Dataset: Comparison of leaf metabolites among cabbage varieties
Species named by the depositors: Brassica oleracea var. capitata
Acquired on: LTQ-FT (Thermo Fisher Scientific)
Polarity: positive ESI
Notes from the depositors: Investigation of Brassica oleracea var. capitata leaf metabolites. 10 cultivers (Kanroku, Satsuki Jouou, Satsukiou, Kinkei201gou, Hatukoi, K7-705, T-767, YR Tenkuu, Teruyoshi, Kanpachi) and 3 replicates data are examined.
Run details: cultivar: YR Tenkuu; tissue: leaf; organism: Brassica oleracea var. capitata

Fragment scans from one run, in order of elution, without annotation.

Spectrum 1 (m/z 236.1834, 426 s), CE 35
151.154/4, 159.054/6, 166.203/100, 171.030/3, 176.105/11, 179.212/10, 187.919/3, 190.077/26, 191.041/3, 194.142/8, 195.064/7, 200.126/3, 218.054/25, 221.277/4

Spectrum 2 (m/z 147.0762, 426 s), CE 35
101.181/2, 130.122/100

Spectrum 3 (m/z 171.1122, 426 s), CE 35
89.109/100, 110.995/4, 125.020/7, 130.171/3, 139.067/52, 141.115/4, 153.137/31, 161.997/2

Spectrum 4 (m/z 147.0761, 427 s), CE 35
130.078/100

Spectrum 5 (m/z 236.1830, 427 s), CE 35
130.109/4, 138.157/6, 146.100/3, 159.152/9, 165.092/5, 166.148/100, 176.029/15, 190.015/26, 191.158/9, 200.073/7, 207.233/5, 207.918/7, 218.198/19, 228.115/17

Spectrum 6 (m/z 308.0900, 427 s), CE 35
144.154/2, 162.159/27, 179.064/100, 202.015/4, 209.179/2, 233.098/17, 243.991/15, 245.024/3, 265.975/5, 280.077/17, 290.180/5, 291.220/2

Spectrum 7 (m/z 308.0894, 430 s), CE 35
144.134/2, 162.150/28, 179.088/100, 202.034/6, 233.119/17, 244.037/19, 245.172/3, 265.930/8, 280.049/21, 290.052/7

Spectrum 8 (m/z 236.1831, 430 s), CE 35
118.958/4, 151.143/39, 175.995/54, 180.206/31, 190.081/25, 191.864/11, 192.982/3, 193.924/11, 200.102/4, 208.208/5, 218.138/100, 219.225/9, 220.917/2, 226.758/14

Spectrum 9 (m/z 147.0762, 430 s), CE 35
130.082/100

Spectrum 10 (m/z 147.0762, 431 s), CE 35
101.239/2, 130.058/100

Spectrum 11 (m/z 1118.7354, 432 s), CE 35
877.404/100

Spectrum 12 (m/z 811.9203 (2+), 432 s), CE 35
666.611/13, 680.227/51, 681.041/20, 722.833/9, 723.554/7, 736.792/100, 737.498/48, 788.478/25, 793.877/7, 802.244/8, 1066.446/7, 1164.515/7, 1165.538/17, 1166.550/8

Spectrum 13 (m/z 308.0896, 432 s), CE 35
144.025/3, 162.087/26, 179.071/100, 201.980/5, 233.038/16, 244.073/17, 245.168/4, 265.996/9, 280.071/20, 290.136/6

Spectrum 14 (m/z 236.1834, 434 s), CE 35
159.135/6, 166.153/100, 172.109/5, 176.097/5, 179.081/8, 180.215/15, 190.179/14, 193.966/4, 195.015/5, 200.225/10, 203.878/5, 208.204/5, 217.243/7, 218.062/26

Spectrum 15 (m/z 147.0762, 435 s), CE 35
130.031/100

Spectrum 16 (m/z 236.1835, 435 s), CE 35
151.103/16, 158.885/3, 166.110/100, 176.163/17, 177.108/6, 190.128/26, 194.945/3, 200.186/3, 203.866/4, 208.252/36, 218.118/23, 218.954/3

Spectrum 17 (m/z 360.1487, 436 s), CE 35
118.093/7, 127.120/5, 163.044/9, 180.126/9, 258.840/4, 269.895/5, 289.119/14, 306.694/23, 314.851/4, 324.329/48, 325.001/100, 342.046/20, 342.788/72, 345.089/4

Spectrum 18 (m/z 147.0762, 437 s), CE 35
130.103/100

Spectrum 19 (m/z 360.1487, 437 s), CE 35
126.935/9, 144.887/7, 163.097/13, 180.082/5, 198.146/7, 231.192/9, 269.969/5, 288.928/34, 315.874/5, 324.187/31, 324.994/100, 342.271/57, 342.932/61, 345.227/4

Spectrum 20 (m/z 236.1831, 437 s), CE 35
151.166/3, 152.133/2, 166.117/100, 172.016/13, 176.120/7, 180.159/22, 190.159/5, 200.083/4, 208.076/3, 218.052/28, 219.047/3

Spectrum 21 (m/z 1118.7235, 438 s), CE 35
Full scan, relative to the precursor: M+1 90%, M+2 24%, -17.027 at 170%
818.046/100

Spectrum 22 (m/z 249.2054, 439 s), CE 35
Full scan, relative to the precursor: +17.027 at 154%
101.101/5, 114.945/25, 117.081/14, 159.105/4, 173.020/100, 175.034/8, 186.864/4, 188.987/8, 202.978/9, 231.115/23, 232.152/3

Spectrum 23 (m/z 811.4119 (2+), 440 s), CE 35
666.217/14, 680.116/47, 680.971/13, 722.634/10, 727.775/5, 736.638/100, 737.463/28, 788.195/18, 793.476/8, 1065.445/6, 1066.526/6, 1164.560/14, 1165.592/13, 1222.580/7

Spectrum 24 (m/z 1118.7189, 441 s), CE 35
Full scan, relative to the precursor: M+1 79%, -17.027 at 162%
1075.101/100

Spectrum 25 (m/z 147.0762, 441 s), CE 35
130.090/100

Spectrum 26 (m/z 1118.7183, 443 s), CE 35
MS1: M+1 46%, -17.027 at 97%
500.315/100

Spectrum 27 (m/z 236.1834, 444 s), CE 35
90.892/2, 113.847/2, 159.126/26, 166.052/100, 176.133/6, 190.006/5, 200.017/3, 208.075/5, 218.246/22

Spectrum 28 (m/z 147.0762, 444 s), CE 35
130.071/100

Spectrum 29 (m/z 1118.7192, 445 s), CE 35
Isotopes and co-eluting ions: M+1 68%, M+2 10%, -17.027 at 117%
667.382/69, 1038.243/100, 1100.492/67

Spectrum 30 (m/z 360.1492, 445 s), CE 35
127.155/6, 163.060/5, 180.166/5, 198.110/10, 226.085/6, 271.063/6, 288.681/29, 298.227/5, 301.149/5, 306.040/5, 306.926/6, 325.086/100, 341.936/42, 342.942/85

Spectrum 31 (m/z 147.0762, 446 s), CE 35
130.082/100

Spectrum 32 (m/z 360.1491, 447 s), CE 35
127.146/9, 145.106/4, 163.102/4, 198.055/6, 288.718/18, 306.193/7, 307.054/15, 313.853/4, 315.973/4, 324.200/25, 324.905/100, 341.024/4, 342.277/52, 343.050/44

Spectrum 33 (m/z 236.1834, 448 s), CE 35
86.123/100, 166.130/3

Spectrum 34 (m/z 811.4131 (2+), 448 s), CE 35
666.052/8, 679.759/18, 680.367/29, 681.060/8, 722.627/13, 736.624/100, 737.430/18, 788.180/15, 789.003/6, 793.561/9, 1065.496/7, 1164.524/12, 1165.550/9, 1221.530/5

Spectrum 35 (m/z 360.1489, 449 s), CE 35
127.063/4, 163.085/6, 180.153/7, 198.149/8, 244.209/3, 276.880/4, 288.858/16, 306.864/15, 313.160/3, 323.846/12, 324.834/100, 342.071/18, 342.918/55, 345.048/4

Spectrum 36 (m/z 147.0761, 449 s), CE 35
130.111/100

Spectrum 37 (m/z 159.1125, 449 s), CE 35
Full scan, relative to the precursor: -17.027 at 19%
72.063/5, 103.108/5, 115.139/7, 127.092/3, 131.111/9, 141.107/100, 142.137/25, 149.806/4

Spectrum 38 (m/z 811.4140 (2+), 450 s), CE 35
666.539/7, 680.109/48, 681.024/10, 722.318/7, 723.042/9, 736.587/100, 737.525/17, 787.860/9, 788.571/13, 793.177/8, 801.786/6, 1065.466/7, 1164.554/15, 1165.562/10

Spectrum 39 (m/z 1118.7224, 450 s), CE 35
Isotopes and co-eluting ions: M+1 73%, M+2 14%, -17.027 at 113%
1038.986/100

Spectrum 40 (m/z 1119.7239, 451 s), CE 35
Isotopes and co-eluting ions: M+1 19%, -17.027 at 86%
985.527/100

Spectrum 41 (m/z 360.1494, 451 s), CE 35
127.074/7, 145.003/12, 162.949/13, 180.050/8, 198.083/10, 270.001/10, 270.985/6, 288.897/36, 300.985/11, 306.881/23, 316.740/7, 325.167/86, 342.056/36, 342.832/100

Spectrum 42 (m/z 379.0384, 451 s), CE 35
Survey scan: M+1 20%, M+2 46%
309.995/28, 310.988/100

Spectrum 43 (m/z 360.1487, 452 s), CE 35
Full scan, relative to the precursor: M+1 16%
163.025/7, 180.124/14, 198.013/9, 244.109/3, 258.839/6, 269.931/12, 279.297/4, 288.992/42, 316.130/3, 325.208/76, 328.055/5, 341.719/7, 342.326/56, 342.959/100

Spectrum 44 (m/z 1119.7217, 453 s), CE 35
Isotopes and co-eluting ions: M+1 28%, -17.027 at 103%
964.705/100, 1073.692/60

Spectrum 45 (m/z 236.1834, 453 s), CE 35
87.116/100, 166.176/7

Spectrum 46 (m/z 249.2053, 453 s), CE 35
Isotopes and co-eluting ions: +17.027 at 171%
114.992/39, 117.074/14, 118.132/4, 159.026/2, 172.984/100, 174.961/8, 189.168/5, 191.091/3, 193.144/3, 203.151/2, 231.168/11

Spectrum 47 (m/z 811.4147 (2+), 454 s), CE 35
666.146/17, 680.163/61, 680.991/14, 722.624/15, 736.301/49, 737.000/100, 788.383/26, 793.768/11, 801.878/8, 1065.482/9, 1066.428/8, 1164.556/18, 1165.553/18, 1222.516/8

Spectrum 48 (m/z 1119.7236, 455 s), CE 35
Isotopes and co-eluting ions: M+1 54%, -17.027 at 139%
1061.644/40, 1091.493/100

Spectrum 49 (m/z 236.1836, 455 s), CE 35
73.963/3, 151.179/6, 155.201/3, 156.067/2, 158.988/8, 166.175/100, 173.179/3, 176.133/3, 180.021/8, 190.191/6, 195.076/2, 200.242/2, 218.145/21

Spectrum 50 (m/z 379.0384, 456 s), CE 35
310.045/42, 310.970/100

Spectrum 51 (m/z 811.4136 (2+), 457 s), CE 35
666.209/15, 679.831/23, 680.485/46, 681.387/5, 722.720/14, 736.294/31, 737.006/100, 788.195/21, 788.983/8, 793.661/12, 1066.492/7, 1164.592/16, 1165.485/15, 1222.758/6

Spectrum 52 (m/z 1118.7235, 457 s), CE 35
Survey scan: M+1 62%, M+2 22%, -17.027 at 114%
1100.587/100

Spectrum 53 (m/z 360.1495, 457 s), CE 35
127.112/3, 162.796/5, 179.969/3, 198.084/5, 244.132/4, 276.758/8, 285.007/2, 288.809/20, 306.805/12, 324.152/29, 324.906/100, 342.101/21, 342.849/37, 344.108/2

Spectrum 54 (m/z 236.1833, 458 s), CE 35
166.193/100, 172.221/9, 176.165/2, 190.098/13, 192.974/5, 194.914/3, 204.210/2, 218.117/31, 221.132/3

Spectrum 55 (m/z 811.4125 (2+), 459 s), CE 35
666.473/11, 680.131/58, 681.081/13, 722.792/11, 723.572/6, 736.710/100, 737.621/21, 788.227/14, 793.712/13, 1066.452/7, 1164.585/13, 1165.557/18, 1166.556/6, 1222.681/6

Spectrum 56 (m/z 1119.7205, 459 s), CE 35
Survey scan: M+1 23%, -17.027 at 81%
876.148/37, 913.213/100

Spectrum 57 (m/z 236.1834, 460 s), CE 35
120.086/4, 150.963/20, 159.168/7, 163.035/2, 166.150/100, 172.050/9, 176.227/15, 179.085/4, 180.009/7, 188.904/4, 190.149/4, 217.989/36, 219.241/9

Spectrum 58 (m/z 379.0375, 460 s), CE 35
310.044/39, 310.953/100

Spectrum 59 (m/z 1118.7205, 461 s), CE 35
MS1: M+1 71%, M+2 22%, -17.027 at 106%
1075.694/100

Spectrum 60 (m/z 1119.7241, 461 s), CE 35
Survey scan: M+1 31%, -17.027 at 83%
624.297/36, 664.056/25, 896.343/100, 1021.431/75, 1091.539/67

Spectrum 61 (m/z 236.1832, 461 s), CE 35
151.061/14, 152.085/4, 158.928/10, 166.191/100, 168.192/3, 180.224/7, 190.035/14, 191.148/8, 204.186/4, 205.969/2, 207.996/4, 218.130/5, 219.079/6

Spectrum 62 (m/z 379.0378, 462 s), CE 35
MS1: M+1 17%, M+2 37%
310.137/42, 311.002/100

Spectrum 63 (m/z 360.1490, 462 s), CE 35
162.070/6, 162.966/4, 180.217/4, 180.986/3, 198.179/11, 258.304/4, 286.915/3, 288.797/17, 307.224/5, 324.250/37, 324.975/100, 342.150/18, 342.921/64, 344.040/4

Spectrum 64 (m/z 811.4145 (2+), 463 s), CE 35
666.152/13, 680.121/50, 680.879/9, 722.701/13, 736.643/100, 737.497/23, 788.204/15, 788.945/5, 793.167/6, 793.955/9, 1065.494/7, 1164.480/13, 1165.513/15, 1222.544/6

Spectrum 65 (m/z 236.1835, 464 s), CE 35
87.928/2, 151.173/11, 159.101/20, 166.178/100, 176.069/16, 177.087/2, 180.125/4, 191.098/6, 192.083/2, 195.117/5, 217.892/19, 218.860/15

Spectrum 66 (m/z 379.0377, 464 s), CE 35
310.072/42, 311.038/100

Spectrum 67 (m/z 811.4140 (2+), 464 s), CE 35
666.486/11, 680.214/48, 680.969/14, 722.846/13, 736.319/27, 736.969/100, 788.279/14, 793.602/8, 1066.475/6, 1164.556/9, 1165.534/17, 1166.497/6, 1221.524/7, 1222.471/6

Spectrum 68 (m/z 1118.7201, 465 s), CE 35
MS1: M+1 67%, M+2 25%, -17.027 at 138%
777.292/100

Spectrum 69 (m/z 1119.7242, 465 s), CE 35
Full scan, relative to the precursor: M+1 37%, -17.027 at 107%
896.531/100, 959.044/24

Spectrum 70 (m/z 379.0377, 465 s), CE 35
309.995/30, 310.959/100

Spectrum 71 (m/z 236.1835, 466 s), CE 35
100.953/4, 102.059/6, 123.076/3, 134.010/6, 151.130/7, 158.979/16, 166.196/100, 171.996/6, 176.153/7, 191.190/7, 195.138/4, 218.092/27, 218.957/17, 221.147/5

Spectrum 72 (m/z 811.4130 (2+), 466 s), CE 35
665.754/7, 666.514/9, 680.131/53, 680.969/9, 722.713/13, 736.620/100, 737.427/17, 788.152/15, 793.574/6, 801.768/6, 1065.407/6, 1066.536/7, 1164.588/17, 1165.632/11

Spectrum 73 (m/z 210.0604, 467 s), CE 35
175.029/6, 192.887/100

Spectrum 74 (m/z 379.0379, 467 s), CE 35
310.038/30, 311.036/100

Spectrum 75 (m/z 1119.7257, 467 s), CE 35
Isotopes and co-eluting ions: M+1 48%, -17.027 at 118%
601.323/100, 779.273/63, 907.721/35

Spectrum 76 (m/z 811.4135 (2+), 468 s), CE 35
666.084/11, 679.832/22, 680.475/28, 722.591/13, 736.644/100, 737.518/17, 788.083/14, 793.695/8, 801.781/5, 1065.389/6, 1066.403/5, 1164.554/13, 1165.570/12, 1222.584/6

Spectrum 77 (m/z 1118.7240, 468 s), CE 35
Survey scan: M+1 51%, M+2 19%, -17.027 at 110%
584.184/100

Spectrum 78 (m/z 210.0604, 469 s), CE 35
175.044/7, 192.942/100

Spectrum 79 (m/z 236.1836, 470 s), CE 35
151.075/3, 152.027/4, 159.147/27, 166.147/100, 175.986/8, 188.227/6, 189.987/3, 204.010/5, 208.162/7, 218.241/26, 218.925/5

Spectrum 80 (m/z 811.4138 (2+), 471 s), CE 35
665.977/7, 666.589/12, 680.220/51, 681.107/14, 722.794/12, 736.720/100, 737.487/37, 788.576/18, 794.097/6, 1066.488/7, 1164.540/10, 1165.544/19, 1166.567/6, 1222.623/6

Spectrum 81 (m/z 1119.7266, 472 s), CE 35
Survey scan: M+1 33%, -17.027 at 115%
987.978/100

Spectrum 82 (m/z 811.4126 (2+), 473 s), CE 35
666.059/15, 679.880/31, 680.487/49, 722.740/17, 736.378/62, 736.993/100, 788.142/28, 789.002/7, 793.508/14, 801.789/7, 1065.548/8, 1164.576/20, 1165.556/14, 1221.534/8

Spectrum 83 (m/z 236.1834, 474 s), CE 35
106.910/5, 151.079/14, 166.186/100, 176.137/14, 179.952/14, 195.099/4, 218.219/11, 218.973/4

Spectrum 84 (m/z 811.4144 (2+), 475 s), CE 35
666.179/15, 680.226/51, 681.037/10, 722.756/11, 736.724/100, 737.466/25, 788.245/14, 793.496/10, 1065.534/5, 1066.573/8, 1164.625/10, 1165.583/14, 1166.573/5, 1222.598/9

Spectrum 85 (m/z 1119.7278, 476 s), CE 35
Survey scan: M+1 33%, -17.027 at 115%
909.519/100

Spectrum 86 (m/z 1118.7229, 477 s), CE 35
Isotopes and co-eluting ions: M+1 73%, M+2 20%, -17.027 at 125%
438.037/22, 667.387/100, 908.035/30

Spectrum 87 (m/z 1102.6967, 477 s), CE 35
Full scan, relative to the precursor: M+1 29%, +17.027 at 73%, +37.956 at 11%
339.221/8, 485.342/26, 486.302/14, 607.276/8, 647.274/28, 648.265/17, 665.252/100, 666.316/60, 891.363/6, 892.460/11, 1043.350/11, 1044.371/15, 1083.501/16, 1084.625/30

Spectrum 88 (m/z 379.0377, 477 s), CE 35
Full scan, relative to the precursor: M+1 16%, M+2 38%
309.999/31, 310.981/100

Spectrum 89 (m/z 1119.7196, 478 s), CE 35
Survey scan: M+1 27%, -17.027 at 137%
647.372/100, 1013.094/32

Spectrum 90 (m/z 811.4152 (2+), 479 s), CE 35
665.971/16, 680.099/83, 680.884/12, 722.652/21, 736.320/83, 736.998/100, 788.166/29, 789.096/8, 793.169/9, 1065.494/10, 1164.573/26, 1165.575/19, 1221.536/8, 1222.600/9

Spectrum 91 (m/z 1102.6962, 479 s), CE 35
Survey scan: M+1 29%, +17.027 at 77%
339.383/8, 485.288/18, 486.336/24, 608.458/9, 647.258/25, 648.361/33, 665.277/100, 666.303/84, 891.670/8, 892.518/11, 971.481/7, 1044.374/27, 1083.870/11, 1084.716/40
